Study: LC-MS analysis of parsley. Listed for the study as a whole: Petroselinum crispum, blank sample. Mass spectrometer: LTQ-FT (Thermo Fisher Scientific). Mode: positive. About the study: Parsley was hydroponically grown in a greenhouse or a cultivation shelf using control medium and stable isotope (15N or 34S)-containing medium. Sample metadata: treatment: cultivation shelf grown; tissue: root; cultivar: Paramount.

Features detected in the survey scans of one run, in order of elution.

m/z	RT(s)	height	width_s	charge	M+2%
585.282	710	4.4e5	18	1	-
585.784	710	1.5e5	16	2	-
877.418	710	1.5e5	14	1	-
877.752	712	1.2e5	14	1	-
651.243	724	2.9e5	12	1	5
491.207	726	1.3e5	12	1	-
504.155	729	1.4e5	14	1	4
490.175	731	3.5e5	12	1	-
330.139	733	1.7e5	12	1	-
492.191	739	6.6e5	16	1	2
183.086	739	2.5e5	10	1	1
365.165	739	2.4e5	12	1	2
383.095	741	1.2e5	12	1	5
652.227	744	2.4e6	13	1	4
1156.397	744	1.3e5	11	1	13
543.131	746	1.4e6	16	1	4
522.202	746	8.9e5	13	1	2
507.192	746	1.8e5	11	1	-
651.244	748	9.0e5	14	1	2
325.113	748	4.6e5	12	-	-
685.238	748	4.5e5	9	1	-
1047.299	748	4.5e5	11	1	11
525.202	748	3.7e5	11	1	2
667.228	748	3.3e5	9	1	3
1026.372	748	2.0e5	11	1	9
649.218	748	1.9e5	9	1	14
681.230	750	1.2e5	16	1	-
618.235	771	6.0e5	12	1	-
432.208	771	3.7e5	10	1	-
780.288	773	1.9e5	10	1	5
276.119	774	9.9e5	12	1	1
360.150	776	1.3e6	28	1	1
325.113	778	3.9e6	22	1	1
286.092	778	1.4e6	16	1	1
416.176	778	4.1e5	20	1	2
649.218	780	1.9e6	16	1	4
381.079	780	1.6e6	28	1	5
487.166	780	1.1e6	20	1	2
388.181	780	5.9e5	20	1	1
667.229	780	2.9e5	18	1	4
426.161	780	2.3e5	16	1	-
811.272	780	2.0e5	16	1	6
289.092	780	1.6e5	18	1	-
458.187	783	1.3e6	13	1	1
343.124	783	4.4e5	20	1	1
342.140	783	2.7e5	20	1	1
505.177	783	2.7e5	22	-	-
490.177	785	3.4e5	17	1	2
363.069	785	1.7e5	22	1	-
504.193	787	2.9e5	22	1	-
525.122	787	2.3e5	22	1	4
684.256	789	1.7e5	30	1	-
702.266	791	2.6e5	47	1	-
705.185	791	1.9e5	17	1	4
489.192	793	7.2e5	17	1	2
723.195	793	2.7e5	56	-	-
543.132	799	8.5e5	22	1	5
522.203	799	6.7e5	28	1	2
651.246	799	1.3e5	15	1	3
263.016	818	1.6e5	21	1	5
580.154	825	1.5e5	11	1	-
256.081	829	2.8e5	10	1	-
543.131	831	3.2e5	9	1	4
522.202	831	2.7e5	8	1	-
651.244	831	2.6e5	6	1	-
664.115	833	4.4e5	9	1	2
621.187	833	1.6e5	7	1	-
607.208	833	1.4e5	9	1	-
638.214	833	1.4e5	9	1	5
263.087	835	1.0e6	9	1	1
332.134	835	6.0e5	9	1	-
392.166	835	3.7e5	7	1	-
738.266	835	3.3e5	7	1	4
613.159	835	2.9e5	9	1	6
328.160	835	1.9e5	7	1	-
456.171	835	1.6e5	7	1	-
622.255	835	1.5e5	7	1	-
342.139	835	1.5e5	9	1	11
762.265	835	1.2e5	7	1	-
502.212	837	2.7e6	9	1	2
308.091	837	7.3e5	9	1	3
326.144	837	6.2e5	7	1	-
514.212	837	5.6e5	7	1	2
380.166	837	5.4e5	7	1	1
692.216	837	3.9e5	7	1	-
570.171	837	3.6e5	7	1	3
338.145	837	1.6e5	7	1	-
460.202	837	1.4e5	18	1	-
769.259	838	1.6e5	8	1	-
402.160	840	3.2e5	12	1	-
423.090	840	2.2e5	14	1	7
321.093	840	1.3e5	14	1	-
531.203	843	2.0e5	8	1	-
492.173	879	2.7e5	23	1	3
381.079	881	1.9e5	54	1	5
360.149	888	2.3e5	84	1	2
647.072	894	2.8e5	47	1	6
438.980	896	2.1e5	40	-	-
230.990	896	1.2e5	36	1	5
210.061	903	1.3e5	27	1	-
437.972	905	1.8e5	45	1	11
631.006	905	1.4e5	31	1	4
259.092	1039	2.4e5	38	1	1
470.186	1055	1.7e5	71	1	2
522.216	1096	1.1e6	59	1	2
263.087	1213	1.8e5	7	1	2
490.194	1213	1.8e5	9	1	3
308.091	1216	3.5e5	9	1	4
342.085	1216	1.7e5	6	1	-
664.114	1216	1.4e5	7	1	-
631.005	1218	1.4e5	11	1	4
437.972	1220	1.4e5	15	-	-
438.980	1220	1.2e5	15	1	7
332.133	1224	1.8e5	11	1	1
472.238	1239	1.4e5	51	-	-
514.175	1277	1.0e6	17	1	2
402.160	1277	2.9e5	19	1	1
470.186	1282	3.3e5	33	1	2
259.092	1282	2.4e5	21	1	1
338.144	1284	5.1e5	21	1	1
358.170	1367	2.9e5	171	1	-
386.201	1367	1.3e5	123	1	-
698.305	1369	1.7e5	69	1	-
472.237	1374	3.6e5	60	1	1
502.248	1424	1.3e5	13	1	1
552.226	1429	3.6e5	13	1	2
522.216	1444	3.0e5	19	1	2
472.237	1472	3.5e5	17	1	1
481.105	1489	8.9e5	22	1	8
821.245	1492	1.4e5	12	1	4
379.101	1494	2.1e5	12	1	4
734.195	1494	1.9e5	22	-	-
358.171	1497	1.5e6	17	1	1
265.092	1497	4.5e5	12	1	1
605.231	1497	2.2e5	12	1	3
1048.382	1497	1.6e5	12	2	-
295.103	1497	1.5e5	17	1	-
698.308	1499	1.3e6	17	1	7
386.202	1499	7.1e5	17	1	1
473.187	1499	3.7e5	12	1	1
878.312	1499	3.6e5	17	2	-
708.243	1499	3.0e5	17	2	-
490.214	1499	2.4e5	12	1	-
719.239	1499	1.9e5	22	1	3
703.265	1499	1.5e5	22	1	3
538.173	1501	2.2e5	19	2	-
538.127	1509	4.2e5	17	1	7
379.269	1521	1.3e6	14	1	1
422.110	1535	3.0e5	13	1	3
481.104	1557	1.5e6	13	1	8
538.126	1568	1.1e6	13	1	7
416.176	1578	1.5e5	13	1	1
608.174	1618	1.9e5	11	1	3
488.161	1660	4.0e5	21	1	2
425.093	1663	2.0e5	18	1	1
400.218	1665	2.3e5	17	1	-
726.339	1668	1.7e5	15	1	4
322.212	1682	6.3e5	17	1	1
515.762	1687	1.9e5	10	2	-
372.186	1690	7.6e5	15	1	1
726.339	1690	3.5e5	12	1	4
520.238	1692	4.6e5	17	1	1
400.218	1692	2.9e5	15	1	1
488.161	1692	2.5e5	15	1	2
425.093	1692	1.6e5	12	1	1
322.212	1713	1.8e6	18	1	1
455.704	1722	1.6e5	14	2	-
312.129	1725	2.0e5	14	1	1
589.196	1725	2.0e5	14	1	2
602.752	1725	1.3e5	11	2	-
460.180	1729	1.2e6	25	1	1
312.129	1747	1.6e5	19	1	1
455.704	1752	1.8e5	12	2	-
602.751	1752	1.5e5	9	2	-
589.196	1752	1.3e5	14	1	3
322.212	1754	2.2e6	14	1	1
430.192	1857	1.4e5	33	1	1
474.254	1863	4.7e5	30	1	1
446.223	1863	1.9e5	28	1	1
413.141	1956	2.3e5	23	1	1
205.097	2015	4.0e5	10	1	-
409.187	2017	1.3e5	14	1	1
205.097	2020	4.8e5	17	1	-
593.196	2020	3.6e5	14	1	3
655.269	2022	1.7e5	21	1	4
620.207	2025	6.5e5	12	1	3
651.238	2029	6.1e5	14	1	5
464.176	2049	4.1e5	28	1	1
682.255	2068	1.6e5	22	1	4
351.178	2092	2.4e5	26	1	1
667.244	2105	6.5e5	24	1	7
684.271	2105	4.9e5	24	1	6
478.222	2116	1.7e5	19	1	2
682.255	2129	1.2e5	21	1	-
337.176	2129	1.1e5	24	1	1
398.202	2134	1.3e5	18	1	1
555.318	2148	4.3e5	13	1	4
485.223	2158	6.4e5	34	1	3
611.161	2161	3.3e5	18	1	3
344.134	2169	1.3e5	29	1	1
641.171	2187	4.3e5	19	1	6
727.208	2195	1.7e5	18	1	5
595.165	2203	1.3e6	18	1	6
363.191	2210	5.7e5	21	1	-
420.187	2234	4.4e5	18	1	1
697.163	2249	1.5e5	20	1	4
521.202	2254	9.6e5	23	1	5
556.240	2254	3.0e5	26	1	2
727.209	2257	5.0e5	18	1	8
714.283	2265	1.8e5	16	1	3
727.173	2278	2.2e5	18	1	4
377.146	2280	5.7e5	18	1	1
681.251	2314	1.4e5	18	1	4
697.161	2324	4.0e5	19	1	7
813.210	2330	1.2e5	16	1	5
550.178	2332	1.6e5	23	1	2
589.261	2338	1.7e5	18	1	2
727.174	2343	1.7e5	18	1	5
714.263	2353	2.8e5	23	1	6
679.224	2356	1.6e6	25	1	9
491.191	2373	3.6e6	22	1	5
571.226	2373	1.8e5	26	1	2
554.263	2373	1.2e5	22	1	2
526.230	2375	7.2e5	22	1	3
359.135	2375	1.2e5	17	1	-
457.218	2394	7.8e5	20	1	1
800.284	2397	1.9e5	17	1	4
377.207	2407	5.4e5	18	1	1
363.165	2407	1.4e5	15	1	-
813.208	2417	6.2e5	15	1	10
443.149	2432	1.4e5	15	1	2
471.114	2443	1.2e5	26	1	1
552.229	2463	1.0e6	15	1	4
580.262	2463	2.1e5	12	1	2
373.113	2470	5.4e5	22	1	1
390.140	2473	1.5e5	22	1	-
491.177	2482	1.6e5	15	1	1
508.204	2482	1.2e5	15	1	2
498.198	2485	1.8e5	17	1	1
765.225	2499	5.8e5	22	1	8
599.198	2504	6.3e5	17	1	5
436.219	2504	1.2e5	20	1	-
519.187	2509	2.1e5	20	1	2
473.166	2509	1.7e5	20	1	1
609.146	2517	7.9e5	18	1	6
524.182	2534	3.2e5	17	2	-
333.097	2534	2.4e5	17	1	1
512.177	2534	2.2e5	17	1	1
523.182	2539	2.8e5	15	-	-
484.302	2539	2.6e5	10	1	2
484.277	2539	1.3e5	15	1	1
727.209	2547	3.8e5	17	1	6
311.129	2558	1.6e5	9	1	-
503.190	2563	7.7e6	18	1	5
538.230	2563	7.4e5	21	1	2
699.285	2563	3.2e5	14	1	6
341.140	2563	2.3e5	16	1	1
669.275	2563	2.2e5	14	1	5
638.231	2572	8.6e5	19	1	5
643.187	2572	1.6e5	16	1	3
459.152	2572	1.4e5	14	1	-
659.162	2572	1.2e5	16	1	2
595.168	2579	1.5e5	15	1	2
697.198	2592	9.7e5	15	1	8
517.172	2594	1.4e5	20	1	-
691.262	2594	1.2e5	25	1	4
815.278	2599	8.3e5	15	1	11
638.230	2601	1.0e6	17	1	6
643.187	2601	1.7e5	24	1	2
659.162	2601	1.2e5	17	1	2
459.151	2601	1.2e5	17	1	1
671.219	2616	4.1e5	14	1	5
625.178	2616	1.1e5	14	1	3
769.319	2618	2.8e5	17	1	7
277.082	2630	3.8e5	36	1	1
511.146	2667	1.6e5	17	1	1
433.114	2672	1.5e5	15	1	-
567.172	2675	1.2e5	15	1	2
695.147	2680	5.8e5	15	1	7
909.333	2684	3.1e5	12	1	8
433.172	2687	2.0e5	19	1	1
724.231	2694	1.4e6	18	1	7
497.114	2694	1.1e6	18	1	2
479.104	2694	5.7e5	18	1	1
538.142	2694	3.1e5	18	1	2
745.165	2694	2.5e5	18	1	1
707.206	2694	2.0e5	18	1	3
729.188	2694	1.9e5	18	1	3
461.094	2694	1.4e5	16	1	-
813.212	2698	5.1e5	16	1	6
409.151	2701	1.5e5	14	1	-
563.216	2705	3.3e5	13	1	-
581.228	2705	1.4e5	13	1	-
589.196	2707	2.0e5	17	1	3
1129.313	2714	4.7e6	23	1	22
565.155	2718	3.2e7	23	1	5
271.061	2718	2.4e5	23	1	-
681.173	2730	1.5e5	13	1	3
581.227	2735	1.2e5	16	1	2
563.216	2737	3.5e5	13	1	-
429.141	2741	2.7e5	18	1	-
459.152	2751	1.2e5	21	1	1
595.166	2755	3.2e6	15	1	7
667.154	2770	1.8e5	14	1	3
671.235	2779	3.4e6	19	1	10
706.275	2779	4.4e5	19	1	4
653.227	2779	3.7e5	21	1	4
623.216	2779	1.6e5	16	1	3
595.167	2782	4.5e6	19	1	7
1189.339	2782	2.1e5	14	1	9
651.154	2808	8.9e6	18	1	7
543.174	2812	3.0e5	18	1	2
595.206	2815	1.4e5	16	1	2
356.666	2819	1.5e5	14	2	-
459.151	2821	1.6e5	18	1	1
555.225	2821	1.4e5	16	1	-
653.225	2826	2.8e5	23	1	4
549.177	2828	1.2e6	16	1	5
567.188	2828	2.4e5	16	1	2
433.114	2830	8.5e5	16	1	1
737.233	2835	4.6e5	14	1	5
900.384	2835	4.0e5	12	1	8
769.323	2840	7.0e5	18	1	9
681.172	2840	1.4e5	14	1	3
1301.322	2855	2.1e6	39	1	27
216.834	2857	1.3e5	7	1	-
650.153	2860	1.6e6	20	-	-
217.169	2860	1.6e6	20	-	-
130.275	2860	9.3e5	20	-	-
216.946	2860	8.7e5	20	-	-
434.213	2860	1.7e5	20	3	-
260.431	2860	1.7e5	20	-	-
260.591	2860	1.5e5	17	-	-
434.659	2860	1.4e5	20	-	-
130.355	2860	1.4e5	10	-	-
1297.330	2860	1.4e5	20	1	-
1305.346	2860	1.4e5	20	1	-
651.155	2865	7.1e7	26	1	6
162.856	2865	1.8e5	19	-	-
271.062	2865	1.3e5	28	1	-
130.235	2867	8.2e5	17	-	-
217.280	2867	7.4e5	15	-	-
130.315	2867	6.0e5	17	-	-
649.154	2867	5.8e5	20	-	-
130.195	2867	3.1e5	17	-	-
216.834	2867	2.7e5	15	3	-
130.355	2867	2.6e5	15	-	-
325.829	2867	2.4e5	20	1	-
162.856	2867	2.0e5	20	-	-
325.834	2867	1.9e5	13	2	-
648.162	2867	1.9e5	15	-	-
325.333	2867	1.9e5	17	1	-
325.328	2867	1.7e5	20	1	-
325.840	2867	1.5e5	20	-	-
646.184	2867	1.5e5	15	-	-
217.503	2867	1.3e5	13	-	-
162.919	2867	1.2e5	17	-	-
162.918	2867	1.2e5	17	-	-
655.189	2867	1.2e5	20	-	-
217.166	2867	1.2e5	20	-	-
162.855	2869	1.9e5	6	-	-
656.202	2869	1.2e5	17	-	-
217.281	2871	1.8e5	8	3	-
325.835	2873	1.8e5	6	-	-
130.235	2875	1.3e5	8	-	-
1331.339	2892	2.4e5	15	1	11
681.165	2915	1.6e7	24	1	8
1361.346	2917	4.6e5	14	1	13
681.143	2917	2.4e5	39	1	10
681.187	2917	1.4e5	24	1	6
681.118	2917	1.3e5	24	1	7
855.336	2921	1.5e5	17	1	3
693.207	2926	3.0e5	13	1	4
679.302	2928	4.6e5	13	1	3
731.117	2934	3.0e5	16	1	3
540.196	2936	1.5e5	23	2	-
524.181	2940	2.5e6	18	2	-
1047.363	2942	1.7e5	14	1	8
737.155	2950	9.4e6	19	1	9
823.233	2964	5.4e5	16	1	8
437.173	2966	3.4e5	27	2	-
629.174	2966	2.6e5	18	1	3
675.268	2977	4.9e5	16	1	5
472.072	2980	1.3e5	14	1	2
609.184	2982	3.8e5	14	1	3
553.158	2982	1.6e5	16	1	2
519.112	2995	7.2e6	18	1	5
669.221	2995	7.7e5	18	1	6
1037.231	2995	1.2e5	14	1	11
767.172	2998	1.6e5	39	1	5
707.220	3009	3.6e5	16	1	5
584.265	3014	1.3e5	14	1	2
525.199	3026	1.7e5	14	1	2
1023.284	3031	1.9e5	16	1	9
551.179	3035	1.2e5	18	1	2
653.223	3040	4.7e6	36	1	-
772.290	3044	4.2e5	16	2	-
437.173	3046	2.8e6	18	2	-
694.316	3046	4.6e5	13	1	3
873.343	3046	2.8e5	13	1	3
